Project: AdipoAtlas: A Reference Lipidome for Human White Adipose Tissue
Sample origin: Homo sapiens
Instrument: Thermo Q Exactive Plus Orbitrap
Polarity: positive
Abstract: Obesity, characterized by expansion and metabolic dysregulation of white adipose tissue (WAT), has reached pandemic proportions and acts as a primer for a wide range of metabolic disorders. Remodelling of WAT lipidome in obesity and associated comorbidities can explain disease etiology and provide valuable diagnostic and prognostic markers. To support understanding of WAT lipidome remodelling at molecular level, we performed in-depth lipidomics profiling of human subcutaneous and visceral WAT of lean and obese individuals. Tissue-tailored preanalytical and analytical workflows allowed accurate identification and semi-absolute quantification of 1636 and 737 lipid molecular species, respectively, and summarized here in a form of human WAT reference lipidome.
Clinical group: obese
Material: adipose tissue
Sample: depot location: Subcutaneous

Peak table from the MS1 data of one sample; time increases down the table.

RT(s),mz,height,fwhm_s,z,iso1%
416,218.949,5.2e5,8,-,-
419,186.995,3.8e6,4,-,-
419,157.975,3.3e6,4,-,-
419,200.997,3.3e6,5,-,-
419,268.998,2.9e6,4,-,-
419,222.005,1.7e6,5,-,-
419,262.981,1.6e6,8,-,-
419,280.954,7.6e5,4,-,-
419,559.032,6.4e5,5,3,91
419,184.144,5.7e5,8,-,-
419,511.328,5.4e5,4,2,39
419,198.989,5.3e5,8,-,-
419,474.291,4.9e5,5,2,47
420,540.330,2.6e6,5,2,50
420,829.531,7.0e5,5,2,88
420,151.098,2.4e6,5,1,10
420,154.097,7.4e5,4,-,-
421,161.082,2.2e6,3,-,-
421,179.093,1.7e6,4,-,-
421,165.114,1.5e6,9,-,-
421,175.098,1.2e6,4,-,-
421,152.082,1.2e6,3,-,-
421,190.109,9.0e5,12,-,-
421,177.113,8.6e5,6,1,11
421,167.093,8.1e5,11,-,-
421,176.093,7.7e5,10,1,9
421,177.077,6.3e5,3,-,-
421,188.093,6.1e5,3,1,13
421,173.082,5.2e5,3,-,-
421,200.093,5.1e5,3,-,-
421,216.085,3.4e6,29,-,-
422,157.975,3.2e6,2,-,-
424,161.082,2.3e6,3,1,11
424,165.077,1.8e6,3,1,9
424,179.093,1.6e6,3,1,9
424,175.098,1.3e6,2,1,11
424,152.082,1.2e6,2,1,12
424,202.109,8.4e5,3,1,14
424,177.077,6.1e5,2,-,-
424,200.093,5.3e5,2,-,-
424,189.113,5.2e5,3,-,-
424,214.084,5.0e5,6,-,-
424,173.082,5.0e5,3,-,-
424,156.077,4.9e5,3,-,-
425,151.098,2.2e6,4,-,-
425,268.998,3.4e6,3,-,-
425,518.317,2.7e6,2,2,46
425,165.051,1.8e6,2,1,10
425,222.005,1.8e6,2,-,-
425,262.981,1.6e6,2,-,-
425,199.039,1.3e6,3,-,-
425,199.999,1.0e6,3,-,-
425,211.012,8.2e5,3,-,-
425,280.954,7.9e5,3,-,-
425,760.585,7.9e5,2,1,47
425,758.569,6.8e5,2,-,-
425,344.985,6.1e5,3,-,-
425,553.338,6.1e5,3,2,49
425,158.154,6.1e5,3,-,-
425,829.531,5.9e5,2,2,83
425,573.708,5.9e5,2,3,78
425,184.144,5.7e5,2,-,-
425,542.808,5.6e5,2,2,53
425,183.061,5.2e5,3,-,-
426,157.975,3.1e6,3,-,-
426,180.978,2.0e6,2,-,-
426,158.012,1.6e6,3,-,-
426,159.970,1.2e6,2,-,-
426,175.985,9.2e5,2,-,-
426,158.972,5.8e5,3,-,-
427,161.082,1.7e6,4,-,-
427,165.077,1.7e6,4,-,-
427,223.063,5.8e5,3,-,-
428,179.093,1.4e6,3,-,-
428,175.098,1.1e6,4,-,-
428,152.082,1.0e6,4,-,-
428,202.109,7.4e5,5,-,-
428,177.077,5.5e5,4,-,-
428,151.098,1.9e6,4,-,-
430,186.995,3.2e6,5,-,-
430,268.998,1.9e6,6,1,7
430,222.005,1.2e6,6,-,-
430,199.039,1.2e6,9,1,7
430,199.999,1.0e6,9,-,-
430,262.981,1.0e6,7,-,-
430,541.333,6.3e5,8,-,-
430,158.154,6.1e5,9,-,-
430,574.042,5.9e5,6,-,-
430,518.317,2.7e6,6,2,47
430,180.978,2.0e6,8,1,5
430,165.051,1.6e6,4,1,8
430,357.092,6.6e5,5,1,14
430,284.972,6.1e5,6,-,-
430,808.020,5.7e5,3,-,-
430,545.285,5.4e5,3,2,72
430,1023.555,5.0e5,3,1,52
431,341.118,3.6e6,5,1,11
431,342.212,2.2e6,5,1,15
431,158.012,1.7e6,8,1,4
431,335.110,1.7e6,5,1,13
431,211.012,8.7e5,8,-,-
431,280.954,5.5e5,7,-,-
431,184.144,4.8e5,8,-,-
432,165.051,1.7e6,6,-,-
432,202.975,5.9e5,5,-,-
432,164.920,5.7e5,4,-,-
433,161.082,1.7e6,3,-,-
433,1067.581,5.1e5,6,1,49
434,540.330,3.9e6,8,2,48
434,807.518,7.4e5,6,1,43
434,542.808,5.8e5,3,-,-
434,573.708,5.0e5,7,-,-
434,157.975,3.5e6,9,1,4
434,158.972,6.2e5,8,-,-
435,231.116,2.1e6,4,-,-
435,175.985,9.8e5,8,-,-
436,151.098,2.3e6,9,-,-
436,165.113,1.3e6,11,-,-
436,186.995,3.4e6,2,-,-
436,268.998,2.4e6,2,-,-
436,562.343,1.3e6,6,2,48
437,161.082,2.2e6,5,1,9
437,165.077,1.7e6,3,1,10
437,175.098,1.1e6,3,1,12
437,152.082,1.0e6,3,1,8
437,202.109,7.3e5,5,-,-
437,177.077,6.4e5,5,-,-
437,200.093,5.4e5,5,-,-
437,173.082,4.8e5,5,-,-
438,179.093,1.5e6,6,-,-
438,223.064,6.2e5,5,-,-
439,186.995,2.3e6,3,-,-
439,268.998,1.5e6,3,-,-
439,319.136,1.5e6,2,-,-
439,222.005,1.3e6,2,-,-
440,216.085,3.0e6,18,-,-
440,165.077,1.9e6,3,-,-
440,175.098,1.1e6,3,-,-
441,540.330,3.3e6,2,2,54
441,165.051,1.9e6,2,1,7
441,180.978,1.6e6,4,-,-
441,518.317,1.5e6,2,2,48
441,222.005,1.3e6,2,-,-
441,199.039,1.2e6,2,1,8
441,199.999,1.2e6,2,-,-
441,815.700,1.1e6,2,-,-
441,262.981,1.0e6,4,-,-
441,211.012,8.6e5,5,-,-
441,496.304,6.0e5,2,-,-
441,158.973,5.7e5,5,-,-
441,573.708,5.6e5,2,3,92
441,789.684,5.4e5,2,-,-
441,183.062,5.2e5,2,-,-
441,852.046,4.9e5,5,-,-
441,222.055,4.8e5,4,-,-
443,202.109,4.8e5,4,-,-
443,167.129,8.9e5,6,-,-
444,186.995,2.3e6,2,-,-
444,268.998,1.9e6,2,-,-
444,202.975,6.9e5,4,-,-
444,284.972,6.7e5,4,-,-
444,164.921,6.2e5,4,-,-
444,851.544,4.9e5,6,2,74
444,280.954,4.9e5,5,-,-
444,202.969,4.8e5,5,-,-
445,179.093,1.4e6,5,-,-
445,156.077,5.0e5,5,-,-
445,161.082,2.1e6,3,-,-
445,165.077,1.9e6,4,-,-
445,175.098,1.2e6,5,-,-
445,152.082,1.1e6,5,-,-
445,202.109,7.7e5,3,-,-
445,177.077,6.7e5,4,-,-
445,188.093,6.6e5,5,-,-
445,173.082,5.1e5,3,-,-
446,562.343,3.1e6,8,2,56
446,157.975,3.1e6,4,1,5
446,180.978,1.2e6,2,-,-
446,158.012,1.2e6,4,1,6
446,175.985,8.8e5,4,-,-
447,161.082,2.7e6,2,-,-
447,165.077,2.3e6,2,-,-
447,175.098,1.5e6,2,-,-
447,152.082,1.3e6,2,-,-
447,165.113,1.2e6,6,-,-
447,177.077,6.7e5,2,-,-
447,173.082,6.0e5,2,-,-
449,833.650,1.9e6,2,1,50
449,836.669,1.6e6,2,-,-
449,733.621,9.4e5,2,1,43
449,827.699,9.0e5,4,-,-
451,799.668,3.2e6,2,1,51
451,835.666,2.7e6,4,-,-
451,426.319,1.5e6,5,2,43
451,268.998,1.2e6,7,-,-
451,425.311,9.5e5,5,2,50
451,809.652,9.2e5,2,1,55
451,801.685,7.7e5,2,1,51
452,216.085,3.0e6,11,-,-
452,223.063,7.0e5,4,-,-
